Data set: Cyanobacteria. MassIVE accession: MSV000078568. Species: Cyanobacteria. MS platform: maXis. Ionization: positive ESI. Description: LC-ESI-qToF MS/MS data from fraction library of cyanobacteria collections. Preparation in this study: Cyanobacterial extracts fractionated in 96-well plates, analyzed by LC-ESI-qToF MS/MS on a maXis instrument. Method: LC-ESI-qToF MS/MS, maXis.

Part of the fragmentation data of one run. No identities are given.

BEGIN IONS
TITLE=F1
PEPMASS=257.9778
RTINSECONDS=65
51.9885 12
101.0062 9
102.0068 11
109.1011 14
134.0452 9
134.9176 9
134.9576 45
135.0425 9
135.9533 9
137.0621 10
142.0060 10
147.1171 9
151.1394 9
153.0219 10
178.9458 100
179.0309 9
179.9463 12
179.9657 15
180.9473 15
181.0417 9
189.1626 18
189.1892 9
190.1683 12
196.0112 12
196.9535 32
207.1745 9
208.1155 9
216.9295 9
END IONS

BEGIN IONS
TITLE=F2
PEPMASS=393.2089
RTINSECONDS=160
100.0843 5
113.1354 5
125.0936 6
133.9831 5
140.9598 5
149.0228 31
150.0234 5
157.0464 5
166.0561 4
194.0713 5
195.1013 5
199.0294 5
213.8336 5
225.9085 5
259.1011 5
280.1630 5
281.0799 5
291.1587 5
305.0159 5
323.3439 5
328.1861 5
336.8342 5
337.2325 5
339.0074 5
353.9622 6
371.2272 6
391.1843 9
393.2078 100
END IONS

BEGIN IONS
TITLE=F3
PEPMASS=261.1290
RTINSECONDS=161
98.0243 11
101.9526 8
111.9657 9
151.0784 8
152.0707 10
155.0326 11
169.0185 8
177.0580 10
183.0995 8
197.9780 8
198.9733 9
199.9627 9
202.0678 9
223.0757 8
224.9762 9
235.0617 11
245.9580 12
250.0765 10
259.1122 7
261.1313 100
END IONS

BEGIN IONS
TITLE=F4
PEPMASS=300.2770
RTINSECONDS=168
97.0611 6
126.0638 7
133.0885 7
145.0629 7
160.9361 8
162.1046 8
163.0004 7
165.0762 7
166.0381 7
172.9874 7
179.9563 7
180.0017 6
189.0881 6
192.0995 7
193.0492 7
204.1184 6
215.9986 7
221.1181 8
222.1165 8
225.1127 15
228.0885 8
240.9882 7
257.0485 6
261.0108 6
275.2578 7
298.0659 7
298.1313 7
300.2770 100
END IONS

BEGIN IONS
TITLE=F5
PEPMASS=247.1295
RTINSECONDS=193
130.0909 4
133.0379 4
135.1136 4
150.0941 4
155.9732 4
161.0959 5
163.0689 4
166.0689 4
176.0425 5
178.0737 4
183.0695 7
183.1340 4
189.1237 6
194.9178 5
203.0137 4
203.1038 100
204.1068 28
205.1153 12
212.0881 4
216.0863 4
219.0963 5
221.1119 5
227.0616 5
230.1128 6
233.1549 5
242.1028 4
245.1064 11
247.1329 20
END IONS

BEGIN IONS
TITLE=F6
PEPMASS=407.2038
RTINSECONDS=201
125.0223 11
151.0465 8
185.1920 7
193.0799 9
195.0679 12
205.0815 10
206.0822 8
211.0892 12
216.1184 8
219.0978 10
221.1328 8
235.1321 8
247.1323 15
275.1252 14
278.1478 19
301.1732 11
325.1429 15
327.1881 11
329.1788 8
331.1456 7
345.1677 9
361.1594 10
373.1952 10
390.2113 7
391.2083 9
405.1546 8
405.1856 8
407.2038 100
END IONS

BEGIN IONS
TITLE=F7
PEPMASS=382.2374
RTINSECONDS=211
99.0773 8
101.0602 8
109.0595 10
111.0619 8
123.0429 7
133.0677 7
137.0831 8
147.0833 7
161.0799 7
166.0919 7
174.0648 8
199.1444 8
209.1161 14
213.1152 8
232.1520 10
279.0845 7
288.2354 10
289.2430 8
298.1482 8
311.0516 8
315.1880 13
367.0475 8
373.1813 7
379.2080 9
379.2469 19
380.2480 11
380.4133 8
382.2364 100
END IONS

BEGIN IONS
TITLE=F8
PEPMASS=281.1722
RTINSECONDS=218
50.8951 6
105.0719 14
121.0622 18
125.0957 7
147.1147 8
154.1392 9
161.1304 7
162.9756 6
163.1171 7
166.0965 11
182.0232 7
195.0733 7
200.9940 6
203.1033 18
207.0982 100
207.1439 7
209.0998 7
221.1238 6
225.1283 8
226.1088 6
234.1699 6
247.1516 6
258.0768 7
265.1823 7
277.1433 11
278.2181 9
279.1897 17
281.1728 47
END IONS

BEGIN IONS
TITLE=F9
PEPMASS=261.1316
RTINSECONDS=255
97.0651 7
117.0124 8
121.1080 7
123.1203 6
129.9865 7
131.0962 6
133.1046 7
151.0759 6
152.9507 6
161.0800 7
167.0733 6
176.0082 7
177.0712 7
177.9463 6
179.1430 6
180.9456 6
181.0848 6
183.9646 6
199.0648 6
219.1309 8
247.1705 11
249.1835 8
251.2003 6
254.1182 7
259.0770 6
259.1291 17
259.1640 11
261.1317 100
END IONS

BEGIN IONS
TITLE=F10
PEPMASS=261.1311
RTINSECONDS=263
105.0688 7
109.0992 7
113.9604 7
115.0743 7
119.0514 7
129.0466 7
129.0850 8
147.0787 7
158.8824 9
181.1652 8
186.0246 8
197.9752 7
198.0816 8
199.1110 7
199.1671 7
201.1381 7
215.1395 8
218.1597 7
220.0511 7
222.0988 7
223.0906 7
239.0654 9
245.1504 7
258.8931 7
259.1281 11
259.1689 16
259.2775 7
261.1316 100
END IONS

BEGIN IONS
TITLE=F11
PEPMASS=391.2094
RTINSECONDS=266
105.0361 9
135.0392 13
149.0245 23
167.0334 28
192.1067 9
193.0811 37
199.0702 10
205.0834 21
207.9377 9
208.1089 11
209.1160 10
215.0605 10
233.1138 89
234.1107 9
245.1128 26
247.1320 21
249.1488 13
287.1591 14
327.1573 16
328.1659 11
329.1705 13
331.1962 11
345.1649 100
346.1660 11
357.2047 16
358.1958 12
389.1937 10
391.2057 19
END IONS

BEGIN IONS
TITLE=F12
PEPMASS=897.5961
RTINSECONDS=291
167.0707 9
196.0727 10
211.0647 100
212.0669 14
215.0665 9
217.0822 10
229.0737 37
294.1003 11
303.1765 10
307.1580 80
307.3318 10
308.1611 17
310.2169 10
323.1507 20
325.1676 55
326.1720 17
331.1856 39
343.1755 11
383.1672 44
467.2702 11
479.2634 32
480.2770 10
575.3582 10
593.3746 13
605.2817 10
611.3840 94
612.3868 10
615.3803 21
END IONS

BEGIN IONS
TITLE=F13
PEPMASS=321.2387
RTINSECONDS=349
118.0784 8
143.0874 9
146.1052 8
149.1278 11
150.9513 8
155.0823 9
157.0878 8
179.0712 9
185.1353 8
200.9660 10
214.9207 8
219.1398 9
222.2205 9
227.1818 9
229.0334 9
231.0922 8
238.1339 13
243.2936 11
251.9276 10
257.1795 8
263.2440 8
277.0969 8
283.2230 10
303.2252 16
305.2351 10
314.9569 10
319.2267 10
321.2371 100
END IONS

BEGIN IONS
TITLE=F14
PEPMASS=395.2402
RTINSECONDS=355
119.0869 6
132.9921 6
180.1110 6
208.1043 9
232.9473 6
233.1502 24
235.1298 80
236.1320 16
237.1397 7
238.1184 6
248.1415 6
249.1439 21
250.1464 7
250.1930 7
260.1324 6
264.1326 6
264.1649 6
277.1448 9
279.1566 9
287.9381 6
287.9753 6
295.1510 11
346.2560 9
361.2346 36
362.2364 14
374.1549 6
393.2108 22
395.2399 100
END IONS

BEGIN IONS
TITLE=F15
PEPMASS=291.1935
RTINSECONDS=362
102.0953 5
134.1190 5
140.1068 4
149.0273 6
150.9462 4
160.1333 16
163.0129 4
183.0773 5
192.9609 5
193.0457 6
204.1751 4
220.9108 6
220.9344 4
230.8862 5
230.9618 4
231.1705 5
235.0814 5
245.0504 5
251.1475 6
256.0378 4
261.1842 4
267.1223 5
273.2091 14
277.2058 5
283.1221 5
289.1210 13
289.1746 7
291.1917 100
END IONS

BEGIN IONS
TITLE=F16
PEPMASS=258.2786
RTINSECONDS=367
88.0605 5
107.0899 7
111.1144 5
131.0870 6
133.0816 5
141.1275 7
156.1099 5
166.9754 6
179.1243 5
186.0977 5
189.1683 6
197.0772 7
197.1163 5
197.1387 5
198.9452 5
201.0731 5
203.1045 7
207.1760 9
211.2049 6
214.1276 5
221.1831 5
239.0313 5
239.0934 16
240.1033 5
256.1239 5
256.2639 7
256.2996 9
258.2801 100
END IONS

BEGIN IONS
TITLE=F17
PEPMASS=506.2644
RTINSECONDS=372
111.0870 4
134.0706 4
138.0940 4
146.0713 5
164.1080 7
166.1098 4
174.0491 4
182.1092 4
192.1007 12
203.0533 4
224.0486 4
239.0897 4
257.1166 4
288.9215 4
309.0156 4
323.1898 5
347.1725 4
382.1505 4
384.0671 5
402.0547 4
402.9492 4
414.3062 4
421.2625 4
434.2322 4
458.8413 4
465.0481 4
480.4398 4
506.2633 100
END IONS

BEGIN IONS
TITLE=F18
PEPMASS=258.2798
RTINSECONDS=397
96.0871 7
103.0750 9
107.0858 7
107.9650 7
123.1203 8
130.9617 8
135.1097 7
137.1334 10
162.1375 8
171.0323 8
173.1576 6
196.9180 7
198.9508 8
199.9092 7
202.8748 8
208.1703 8
219.7735 8
232.9278 8
236.9589 6
238.8806 9
239.1422 7
256.2691 6
258.2773 100
END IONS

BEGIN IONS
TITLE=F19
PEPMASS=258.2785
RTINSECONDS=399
92.0548 7
103.0709 9
105.0687 9
107.0816 7
115.9598 11
145.1203 7
151.1492 7
154.0453 7
167.1426 10
170.0654 11
177.9567 7
185.1838 9
189.1591 15
197.1106 7
205.1859 7
207.0661 10
207.1119 9
207.1778 9
214.9058 9
215.2006 7
219.0953 8
225.1820 8
231.1675 7
236.9067 8
239.1543 7
240.2390 7
256.1250 8
258.2792 100
END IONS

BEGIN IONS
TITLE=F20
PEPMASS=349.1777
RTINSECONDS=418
160.9791 6
165.0131 9
191.1437 8
191.9094 6
195.1237 8
217.1322 6
218.1716 7
219.0927 6
227.0558 8
233.0964 7
266.8991 8
267.9960 7
268.0351 6
273.2639 6
276.1833 8
288.8881 6
300.8939 9
308.1071 7
309.2004 8
318.2255 7
331.2546 8
346.2726 6
347.1307 6
347.2156 6
347.2698 15
349.1795 100
END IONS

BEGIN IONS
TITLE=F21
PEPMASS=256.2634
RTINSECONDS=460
51.0699 3
134.9801 3
149.1373 6
151.1443 3
159.1358 3
174.1541 4
177.0499 3
185.1324 5
195.9082 3
199.1529 4
207.1778 4
211.9402 3
214.9240 3
216.9296 3
219.1661 3
227.0945 5
241.0139 3
254.0736 4
256.2624 100
END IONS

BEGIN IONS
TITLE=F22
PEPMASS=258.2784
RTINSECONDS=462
62.0697 6
95.0869 7
119.1077 9
130.9912 6
131.0732 8
133.0654 7
137.0714 9
142.1174 7
146.0713 9
157.0512 8
165.0930 7
189.1673 7
190.1622 5
191.0607 7
201.1830 6
204.2575 8
207.1777 6
223.1081 8
234.8830 6
240.2604 6
255.7671 7
256.1921 6
256.2625 8
256.3053 7
258.2774 100
END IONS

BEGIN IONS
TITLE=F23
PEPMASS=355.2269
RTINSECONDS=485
141.1606 6
151.1468 5
153.1623 6
188.0576 7
189.0278 9
208.1041 7
220.9317 6
226.9534 5
232.9806 7
268.3084 5
271.1161 6
279.1278 7
288.9208 14
293.9875 6
295.2874 5
296.2851 5
314.2893 6
315.1539 6
331.2957 7
335.2980 6
337.1738 8
352.4060 5
353.2637 20
355.2292 100
END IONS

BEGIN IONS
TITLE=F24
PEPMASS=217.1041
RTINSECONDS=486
104.0106 6
140.9786 5
143.0896 7
158.9676 6
167.0114 7
193.1214 5
215.0878 11
215.1276 10
217.1045 100
END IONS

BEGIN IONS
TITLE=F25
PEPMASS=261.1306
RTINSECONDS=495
121.0968 6
130.9388 6
166.1712 5
173.0919 6
175.1429 6
179.9240 5
199.1387 6
219.0657 5
225.0206 8
243.0851 5
258.2781 7
259.0799 6
259.1089 6
259.1488 6
259.2199 5
259.2820 24
261.1299 100
END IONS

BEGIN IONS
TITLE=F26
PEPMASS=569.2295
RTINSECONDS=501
187.0220 6
197.1135 6
226.9497 15
229.1114 6
298.9117 5
299.9069 5
332.9479 5
340.1625 5
346.8723 6
350.8908 10
362.9246 13
366.2511 5
368.8457 5
370.9050 5
385.8712 5
408.4853 5
427.8319 7
430.9141 9
437.2360 9
447.6724 5
473.2948 5
496.8271 6
511.8488 6
511.9479 7
522.9172 5
567.3307 6
567.6237 5
569.2296 100
END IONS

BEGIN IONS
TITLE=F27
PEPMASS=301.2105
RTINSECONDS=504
60.0142 8
111.1186 6
155.0376 6
165.1648 6
174.0623 7
175.1537 6
184.8862 7
185.8970 7
214.1481 6
215.8699 6
216.9239 7
220.2223 7
221.2316 7
222.2327 7
235.9093 8
238.0417 8
239.2454 8
253.2496 9
257.0613 6
257.2517 11
258.2543 7
259.2408 6
263.2313 7
270.0850 9
285.2360 8
299.1465 7
299.1960 8
301.2105 100
END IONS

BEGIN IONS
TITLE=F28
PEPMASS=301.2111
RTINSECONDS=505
94.1056 5
96.0913 9
97.1024 6
109.1034 5
136.1203 5
137.1346 5
151.1127 7
171.1002 7
173.9811 8
183.0722 6
189.1539 6
189.1731 5
207.1724 6
208.1762 5
221.2485 7
222.2417 6
225.1794 7
234.9048 5
239.0993 5
240.0912 5
257.0966 6
258.1060 6
258.2505 19
259.2610 5
267.2406 5
299.1260 7
299.1470 5
301.2111 100
END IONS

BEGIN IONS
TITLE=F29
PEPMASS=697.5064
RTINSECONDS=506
154.9212 7
220.9377 9
223.0223 8
224.1353 7
233.1207 9
235.1292 33
353.1541 8
355.1842 7
355.2285 81
355.2762 8
355.9798 9
356.2302 36
359.0845 9
365.2639 100
365.4076 7
366.2688 46
367.2845 8
415.2310 9
438.1942 7
465.2848 7
473.8282 11
546.0095 11
550.1330 7
551.4455 7
565.1344 7
567.1422 11
631.5866 7
641.4382 8
END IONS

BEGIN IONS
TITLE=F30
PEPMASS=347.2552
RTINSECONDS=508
95.0870 2
101.9526 2
147.9972 2
149.0231 2
189.0799 2
223.9534 2
226.9566 2
241.8923 2
244.8792 2
247.2081 3
264.9320 2
267.1882 2
269.0001 2
280.8781 2
281.8979 2
288.9182 4
300.1656 2
305.1166 2
321.2394 2
327.2349 2
328.2005 2
331.2632 2
332.0009 2
345.0659 2
345.1590 3
345.1963 2
347.2548 100
END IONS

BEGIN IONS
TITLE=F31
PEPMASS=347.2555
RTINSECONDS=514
140.0631 2
145.1011 2
195.9387 2
209.0497 2
209.1302 2
234.9501 2
235.1515 2
250.1077 2
252.9674 1
274.1293 1
295.1966 2
303.8661 1
328.2074 1
329.2755 1
331.2612 1
337.7147 2
345.0766 1
345.1136 2
345.1447 2
345.2372 1
345.2733 2
347.2555 100
END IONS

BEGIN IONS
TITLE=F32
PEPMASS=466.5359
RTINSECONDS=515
149.0570 5
177.1371 5
200.1369 5
226.9533 5
250.8825 4
250.9045 8
252.1482 5
280.8292 5
282.0512 4
288.9077 5
308.9523 5
321.2461 5
350.8494 6
381.2480 5
384.2657 5
392.4116 5
412.2061 5
419.1080 5
421.3471 5
422.2185 4
425.3363 5
431.3212 4
431.3749 4
463.2762 7
463.7787 9
464.2762 7
464.3166 8
466.5335 100
END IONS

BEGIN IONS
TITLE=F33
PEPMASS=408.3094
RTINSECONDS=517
137.0773 6
138.0518 7
150.0922 9
178.1192 11
182.9104 8
192.1345 13
206.1509 12
220.1670 8
221.1736 80
222.1776 13
223.1766 17
236.1598 36
248.1611 7
250.1769 100
250.2274 6
251.1833 12
266.1703 28
268.7617 7
282.9044 6
288.9249 6
292.8999 9
360.2389 7
362.2990 20
362.3347 7
362.3650 7
405.2576 7
405.3458 8
406.2894 22
END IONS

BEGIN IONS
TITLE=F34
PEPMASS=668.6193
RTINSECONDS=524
111.0431 7
122.0955 8
144.1009 7
151.0123 8
227.9592 6
253.1545 9
263.1211 6
277.1563 7
303.1938 8
320.1132 6
323.1256 7
347.0911 9
360.2240 8
395.2361 7
410.8017 9
441.3767 10
458.3898 6
482.2215 7
486.1410 7
543.2269 6
617.6440 10
626.6291 7
633.4080 7
641.4476 7
665.5995 7
666.1790 7
666.6157 7
668.6214 100
END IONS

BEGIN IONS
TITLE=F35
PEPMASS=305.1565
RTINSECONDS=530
158.9678 6
200.2331 9
205.1605 7
213.1591 5
225.1106 6
249.1742 7
264.0324 6
267.1852 5
282.2491 7
284.1682 5
301.1301 12
302.1190 6
303.1060 6
303.1371 12
305.1570 100
END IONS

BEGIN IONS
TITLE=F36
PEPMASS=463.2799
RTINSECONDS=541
163.0714 96
219.1012 90
223.0487 92
228.1304 88
237.1181 86
261.1006 88
270.3040 71
275.1090 100
285.8781 92
329.7959 76
385.2263 71
394.2157 92
445.3257 76
450.1054 98
460.2962 90
460.7959 86
END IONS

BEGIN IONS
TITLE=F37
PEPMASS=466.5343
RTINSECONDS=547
97.1044 8
129.9867 6
220.1369 7
242.2793 8
407.9714 8
463.2807 15
463.7846 8
464.1139 6
464.2758 6
464.8817 6
466.5336 100
END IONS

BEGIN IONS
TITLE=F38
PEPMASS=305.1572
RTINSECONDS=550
98.9883 3
149.0306 5
161.1155 4
175.1960 5
176.8648 3
176.9416 3
205.1976 3
216.8947 3
246.1330 4
272.1070 5
280.1532 5
285.0984 3
285.2692 4
288.1511 3
303.1034 19
303.1565 5
303.2331 3
305.1570 100
END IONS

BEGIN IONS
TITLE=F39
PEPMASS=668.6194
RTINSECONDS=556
122.0932 5
135.0078 4
226.9459 5
237.1670 6
242.9239 5
248.9633 5
272.0901 4
288.1033 5
288.9315 4
309.9678 5
323.1575 4
325.2108 6
325.2862 4
331.2286 5
419.0308 5
482.8068 6
490.8648 5
500.4043 5
520.3214 4
527.3408 5
534.8812 5
564.9535 5
595.3237 5
601.8925 4
618.7865 5
665.3748 5
665.4496 5
668.6193 100
END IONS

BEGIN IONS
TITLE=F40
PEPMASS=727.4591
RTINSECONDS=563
129.9843 8
158.9636 11
220.9406 8
242.9305 8
252.8754 9
265.9601 10
277.1896 8
288.9151 10
293.0331 9
301.1839 8
316.2545 9
329.8433 8
337.0938 8
343.2385 11
345.9503 8
399.7440 9
562.3463 9
565.0349 10
568.3798 8
583.3859 8
634.8769 8
657.3573 8
660.8069 11
664.9266 9
725.5115 6
727.4605 100
END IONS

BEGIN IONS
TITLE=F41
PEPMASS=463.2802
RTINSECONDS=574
123.1181 15
165.0164 13
166.0894 14
199.0969 14
226.9507 12
236.8946 15
242.2869 14
250.1363 15
257.1283 13
265.9568 12
305.1758 13
309.8770 12
321.2324 13
389.3156 16
393.2051 19
452.7952 13
461.1894 13
461.2470 10
461.3262 14
463.2758 100
END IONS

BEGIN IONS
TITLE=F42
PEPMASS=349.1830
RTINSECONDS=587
161.1280 6
173.1890 7
272.2907 6
347.1372 10
347.1698 5
347.2528 10
347.2828 9
349.1814 100
END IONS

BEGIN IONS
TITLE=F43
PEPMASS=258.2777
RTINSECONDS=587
98.9645 24
103.0753 25
109.0991 23
125.0958 24
128.1100 23
175.1247 25
179.0977 24
215.9283 25
224.1500 18
229.2141 79
230.2170 19
247.2332 23
256.1240 17
256.2613 43
256.2988 31
258.2773 100
END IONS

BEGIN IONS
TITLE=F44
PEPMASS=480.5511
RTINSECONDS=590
125.0824 9
166.0996 10
179.1456 6
207.1005 8
211.0806 8
214.8826 7
229.2712 8
257.3070 6
265.9729 6
266.8890 6
267.1375 5
278.2076 8
321.2180 6
334.1839 7
345.8982 6
349.1818 8
362.2212 9
365.2996 6
412.2955 6
413.2796 12
434.2822 6
437.2611 6
441.1275 6
441.3123 8
477.3115 7
478.2787 6
478.5273 6
480.5483 100
END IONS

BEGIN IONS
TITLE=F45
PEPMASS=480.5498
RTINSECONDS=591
121.0663 6
139.0406 7
144.0842 6
178.0843 9
214.2442 5
228.2628 5
229.0092 5
242.2887 5
251.1067 6
273.1091 7
405.8311 5
413.2736 5
439.1380 5
441.3450 6
445.3648 4
459.3448 5
465.3618 6
478.7738 6
480.5484 100
END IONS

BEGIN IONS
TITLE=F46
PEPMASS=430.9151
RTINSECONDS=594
151.0952 8
158.9643 7
162.9924 8
177.1080 7
191.9971 7
197.9776 8
201.8411 9
221.1384 6
226.9504 100
227.0703 8
227.9574 6
235.1331 7
242.1024 7
287.9207 6
294.9229 7
311.2970 6
311.3286 6
329.2428 6
351.1402 7
363.9470 6
389.3031 6
409.1448 6
415.2545 9
416.2572 6
428.2261 6
428.7293 6
429.1754 9
429.3115 30
END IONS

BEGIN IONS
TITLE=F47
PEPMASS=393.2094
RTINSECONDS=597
127.1497 7
149.0226 14
150.0202 6
158.9599 6
160.0483 8
165.1645 7
167.0370 4
184.8940 6
196.1338 6
216.9265 5
217.8861 4
226.9539 6
251.0465 4
262.8335 6
307.9737 6
308.1099 5
322.8570 5
345.8238 4
346.7867 3
355.2097 5
361.2896 4
362.1829 5
373.2388 5
388.8557 6
391.1816 4
391.2858 5
391.3322 6
393.2078 100
END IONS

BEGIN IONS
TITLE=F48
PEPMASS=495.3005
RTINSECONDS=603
141.1629 2
172.1245 2
210.8433 2
226.9510 8
263.0659 2
268.2985 2
284.2885 2
294.9456 2
311.1672 2
311.2936 2
330.8121 2
331.0547 2
360.3293 2
362.9252 4
394.2510 2
411.1805 3
413.2736 2
423.1392 2
425.2995 3
427.1444 2
429.3107 2
453.7649 2
492.3054 2
492.5466 2
493.3115 2
493.5419 5
493.7793 2
495.2974 100
END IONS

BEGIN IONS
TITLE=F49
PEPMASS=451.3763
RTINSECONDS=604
140.9999 7
157.0762 7
165.0164 7
194.7678 8
235.1259 7
320.8685 8
338.1614 6
363.1118 8
369.1784 6
381.2952 6
384.2115 8
393.2010 6
413.2641 42
414.2743 5
419.2552 7
431.8096 7
449.2047 6
449.4534 7
451.3758 100
END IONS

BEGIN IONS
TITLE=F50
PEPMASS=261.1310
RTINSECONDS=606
130.9982 7
190.9701 4
208.1358 5
258.2848 6
259.0368 5
259.0774 5
259.1127 12
261.1295 100
END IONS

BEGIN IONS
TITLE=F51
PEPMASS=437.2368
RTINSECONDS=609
184.8905 8
215.8490 11
226.9563 7
234.0357 8
252.8724 9
269.2315 8
301.1706 7
315.1222 12
320.8628 8
339.0325 10
351.1999 11
375.3024 7
388.8485 8
408.8188 7
417.0692 10
417.2603 9
434.1956 9
434.2609 10
434.7587 10
435.1860 7
435.3004 10
435.3462 6
437.2354 100
END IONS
